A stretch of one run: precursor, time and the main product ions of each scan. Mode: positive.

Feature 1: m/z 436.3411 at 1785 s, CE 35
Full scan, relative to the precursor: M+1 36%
strong (>30%): 391.0006
weak (<5%): 167.0354 278.9277 393.0651 417.7865

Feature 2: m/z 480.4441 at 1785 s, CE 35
strong (>30%): 331.2617 421.8777 434.1361 435.6909
medium (5-30%): 351.1857 373.0910 383.8105 391.7315 417.1364 432.5149 456.7044 461.8911 463.3849 464.2119

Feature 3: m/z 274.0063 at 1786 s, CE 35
strong (>30%): 163.0944 186.8828 190.1432 203.2131 211.1979 214.1377 232.1969 232.9501 255.2819 256.0441 265.0875
medium (5-30%): 107.1394 109.1375 120.1630 121.1136 132.8671 137.0733 149.1714 156.1888 159.1334 161.0625 164.1106 169.1062 171.0524 173.0941 177.1216 178.0952 191.8790 196.8041 202.1992 215.1096 217.2222 218.2639 231.0543 257.0447

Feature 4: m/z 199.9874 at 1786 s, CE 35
strong (>30%): 158.9552
medium (5-30%): 181.8744 182.9592
weak (<5%): 68.9942 74.0764 81.9806 82.9169 84.0367 93.9676 95.8645 97.0449 98.1236 102.0230 108.0345 108.9987 111.0713 112.0469 115.1118 121.1490 122.0054 163.2031 176.9626

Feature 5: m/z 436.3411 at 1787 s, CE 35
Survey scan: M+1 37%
strong (>30%): 390.9740
weak (<5%): 149.0081 260.1270 260.8044

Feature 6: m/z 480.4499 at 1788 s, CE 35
strong (>30%): 394.9383 420.5051 422.3688 433.3812 434.8814 444.0547 449.8122 466.2477 471.5062
medium (5-30%): 345.2171 364.2802 439.9787 462.9402

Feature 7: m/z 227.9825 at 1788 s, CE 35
strong (>30%): 186.9434
medium (5-30%): 209.0285 210.1236
weak (<5%): 82.8986 107.1039 121.0703 135.0257 157.1114 169.1664 181.1497 182.0744 193.2495 199.8871 204.9221

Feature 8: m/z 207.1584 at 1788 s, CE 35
strong (>30%): 133.0485 145.0178 150.9890
medium (5-30%): 88.9649 189.1443
weak (<5%): 100.9976 119.0266 149.1728 161.0359 162.9345 165.8581 190.8099

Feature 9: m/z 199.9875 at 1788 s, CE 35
strong (>30%): 158.8907
medium (5-30%): 110.9149 182.1888 183.0310
weak (<5%): 69.0469 70.0343 74.0286 81.0623 84.0553 84.8915 87.8839 94.9907 98.0409 99.8552 106.9850 107.9767 112.0403 114.0077 122.1291 128.9116 134.9910 163.1482 171.0970 176.9617 181.0766

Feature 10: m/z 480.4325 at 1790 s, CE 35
strong (>30%): 408.0651 462.0864 463.0538
medium (5-30%): 382.7617 405.9380 434.2643 465.9726

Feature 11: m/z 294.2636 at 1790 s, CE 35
strong (>30%): 249.0767
medium (5-30%): 276.0016
weak (<5%): 173.0658 230.8767 252.9283 271.1529 277.0511

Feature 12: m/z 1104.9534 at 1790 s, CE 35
strong (>30%): 1082.1667

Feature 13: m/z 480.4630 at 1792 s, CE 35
strong (>30%): 262.7578 364.1892 406.4081 461.8049 463.3538
medium (5-30%): 366.4436 396.0416

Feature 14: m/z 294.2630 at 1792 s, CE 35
strong (>30%): 249.1191
weak (<5%): 102.1264 173.0981 202.1351 230.8506 253.0671 275.9961 277.0229

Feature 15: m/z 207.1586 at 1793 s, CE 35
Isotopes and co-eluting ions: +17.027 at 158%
strong (>30%): 133.0500 145.0273 151.0466
medium (5-30%): 88.9946 189.1446
weak (<5%): 100.9802 106.9545 116.9907 119.0819 147.1716 149.0461 161.0112 163.0022 164.9050 179.1681 183.9444

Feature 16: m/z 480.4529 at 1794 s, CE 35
strong (>30%): 423.6736 434.1726 435.7319 461.8752 463.1586 468.9395
medium (5-30%): 199.9581 242.8242 445.0107 452.0191

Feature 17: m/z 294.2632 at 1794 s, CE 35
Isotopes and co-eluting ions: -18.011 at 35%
strong (>30%): 249.0976
weak (<5%): 172.8747 235.1622 238.0820 252.8385 276.0306 276.8270

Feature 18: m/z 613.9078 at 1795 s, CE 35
strong (>30%): 283.0071 496.7275 567.9942 596.0290

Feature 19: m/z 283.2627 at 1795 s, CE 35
strong (>30%): 247.2614 265.1926
medium (5-30%): 92.9690 94.9474 97.0000 109.0608 121.0945 123.0677 135.0063 149.1351 163.0315 165.1768 199.0882 213.1833 237.1559 241.1927 267.0583
weak (<5%): 90.9440 107.1271 125.0497 136.9530 142.9381 151.1020 155.0952 169.1218 171.1519 177.1995 195.1337 196.9355 205.1699 209.0588 219.2134 223.2092 227.0094 251.0448 253.1864

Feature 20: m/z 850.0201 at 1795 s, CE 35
strong (>30%): 283.1326 613.0869
medium (5-30%): 761.6848

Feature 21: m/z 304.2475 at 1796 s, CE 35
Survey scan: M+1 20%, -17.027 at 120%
strong (>30%): 286.0356 286.8185
medium (5-30%): 199.0081 258.7791 262.9062 280.7278 283.2690
weak (<5%): 94.9944 115.9231 165.1761 178.1276 218.8403 228.0953 234.7755 240.8196 245.2609 257.8683 262.0917 263.9549 277.1630

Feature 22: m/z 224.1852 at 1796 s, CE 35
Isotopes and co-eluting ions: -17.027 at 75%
strong (>30%): 182.9194 207.0903
medium (5-30%): 206.0732 208.1066
weak (<5%): 121.0317 153.9631 165.0390 171.9809 177.9894 180.1590 200.9030 203.9650

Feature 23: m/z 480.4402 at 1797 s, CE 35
strong (>30%): 284.1135 352.8458 444.1415 462.2263 462.8426
medium (5-30%): 382.2253 421.1351 434.7855

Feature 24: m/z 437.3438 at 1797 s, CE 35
strong (>30%): 392.0619
medium (5-30%): 391.2892 396.0467
weak (<5%): 149.1571 260.9645 279.8394 282.7582 339.0291 348.0793 348.8968 364.9722 378.7661 394.2409 399.8879 400.9738 409.0320 419.2199 421.4822 424.2265

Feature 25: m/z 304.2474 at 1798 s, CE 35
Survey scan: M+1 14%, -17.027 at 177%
strong (>30%): 262.8080 286.2470 287.0067
medium (5-30%): 199.1489 241.1050 258.9322 280.7458
weak (<5%): 101.8996 141.1028 157.1081 172.0536 212.2492 218.9821 228.1999 240.0711 252.1885 263.9763 272.7419 274.0917 276.0287

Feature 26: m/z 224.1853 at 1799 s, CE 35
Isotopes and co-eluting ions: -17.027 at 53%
strong (>30%): 182.8318 207.1621
medium (5-30%): 177.9798 206.0780 208.1754
weak (<5%): 140.0512 154.0456 173.9754 179.8438 200.8273 204.1889

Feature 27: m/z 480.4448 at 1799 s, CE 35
strong (>30%): 462.1726
medium (5-30%): 238.1851 311.1949 382.4713 420.7309 421.5157 439.8621 441.7322 448.1373 463.1174

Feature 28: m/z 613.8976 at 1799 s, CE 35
strong (>30%): 270.1144 285.9949 358.0695 515.3030 553.0066 598.2564

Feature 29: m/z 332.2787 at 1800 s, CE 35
strong (>30%): 313.9072
medium (5-30%): 152.9030 175.0690 255.2409 255.8956 272.7911 285.7007 287.1343 290.9615 314.7348
weak (<5%): 96.9349 159.0633 210.9671 227.0431 261.3131 296.9319 308.8917 316.9028

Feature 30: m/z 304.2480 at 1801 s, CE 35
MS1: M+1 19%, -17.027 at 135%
strong (>30%): 262.8933 286.1018 286.9415
medium (5-30%): 259.2350
weak (<5%): 112.8679 123.1131 165.1308 166.2002 181.1889 200.0195 263.9357 275.1064 276.9530 280.8752 289.0942

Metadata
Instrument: LTQ-FT (Thermo Fisher Scientific)
Sample: blank or medium control
Dataset: LC-MS analysis of parsley
